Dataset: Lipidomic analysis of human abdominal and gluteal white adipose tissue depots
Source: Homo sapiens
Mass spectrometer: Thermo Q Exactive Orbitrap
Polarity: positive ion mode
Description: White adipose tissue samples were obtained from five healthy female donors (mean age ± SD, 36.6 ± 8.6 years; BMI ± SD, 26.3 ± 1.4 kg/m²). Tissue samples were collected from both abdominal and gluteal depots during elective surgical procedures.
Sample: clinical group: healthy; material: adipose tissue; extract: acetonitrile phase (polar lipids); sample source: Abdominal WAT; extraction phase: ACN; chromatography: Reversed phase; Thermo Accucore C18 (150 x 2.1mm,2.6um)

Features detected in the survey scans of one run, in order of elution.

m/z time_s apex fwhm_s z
356.279 297 1.0e5 37 -
835.587 297 9.7e4 37 2
510.437 297 8.8e4 40 -
337.217 297 6.0e4 53 -
374.064 297 5.5e4 93 -
417.804 297 5.2e4 29 -
317.116 297 5.0e4 21 -
950.612 300 4.2e5 11 -
792.063 300 2.0e5 35 2
788.611 300 1.9e5 19 -
830.554 302 5.2e5 13 1
519.044 302 1.8e5 29 3
504.703 302 9.7e4 53 -
482.856 302 5.9e4 104 -
340.394 305 5.1e5 50 1
769.548 305 2.7e5 53 2
533.720 305 1.8e5 45 3
744.584 305 1.7e5 19 -
431.385 305 1.4e5 37 -
981.583 305 1.3e5 13 -
339.289 305 7.6e4 128 -
458.421 307 5.1e5 13 1
504.369 307 2.6e5 16 -
700.559 307 1.7e5 21 -
505.355 307 8.6e4 107 -
279.181 307 5.5e4 19 -
411.173 307 5.4e4 37 -
447.223 310 1.2e5 24 -
422.385 310 8.0e4 74 -
432.241 310 6.7e4 42 -
747.535 313 4.2e5 58 2
379.236 313 3.0e5 21 -
656.532 313 2.2e5 13 -
299.111 313 1.1e5 125 -
432.332 313 7.8e4 42 -
395.389 313 7.1e4 21 -
334.876 313 6.8e4 123 -
277.217 313 6.7e4 19 -
304.155 313 6.0e4 19 -
510.393 315 2.8e5 13 -
317.306 315 1.3e5 50 -
678.473 315 7.5e4 19 -
448.322 318 5.5e5 8 -
444.442 318 2.9e5 26 1
363.252 318 2.7e5 16 -
612.505 318 2.0e5 16 -
560.873 318 8.0e4 123 -
302.145 318 8.0e4 120 -
876.575 321 4.0e5 13 1
565.406 321 2.1e5 13 -
759.571 321 1.5e5 11 -
921.562 323 3.1e5 11 1
481.874 323 1.6e5 24 2
483.345 326 4.6e5 11 -
568.479 326 2.0e5 16 -
414.868 326 7.4e4 123 -
372.067 326 5.9e4 90 -
568.428 329 3.5e5 11 -
584.453 329 2.3e5 11 -
1168.853 329 7.8e4 29 -
322.186 329 6.7e4 123 -
644.496 329 6.2e4 21 -
702.864 329 5.5e4 16 -
401.342 331 3.9e5 11 -
524.453 331 2.2e5 16 -
566.411 331 1.8e5 11 -
1124.826 331 1.1e5 45 -
389.589 331 8.5e4 34 -
306.243 331 6.1e4 123 -
454.294 337 4.6e5 45 1
503.888 337 3.3e5 48 2
450.359 337 2.7e5 59 -
1080.800 337 1.7e5 42 1
473.325 337 1.0e5 37 -
375.348 337 8.8e4 64 2
480.369 337 7.6e4 11 -
255.232 337 7.3e4 19 -
370.129 337 6.6e4 35 -
480.427 339 2.3e5 21 -
261.149 339 1.8e5 24 -
272.945 339 1.1e5 347 -
798.595 339 8.9e4 13 -
259.155 342 6.1e5 251 -
816.575 342 5.5e5 21 1
458.421 342 4.7e5 13 -
840.657 342 4.7e5 13 -
810.527 342 4.6e5 8 -
371.163 342 4.5e5 13 -
266.173 342 3.7e5 13 -
830.554 342 3.3e5 11 -
343.132 342 3.1e5 11 -
481.255 342 2.7e5 11 -
804.502 342 2.5e5 61 -
379.236 342 2.4e5 8 -
368.883 342 2.3e5 320 -
352.898 342 2.3e5 296 -
425.135 342 2.2e5 13 -
385.179 342 2.2e5 13 -
1036.774 342 2.1e5 45 1
391.312 342 1.8e5 19 -
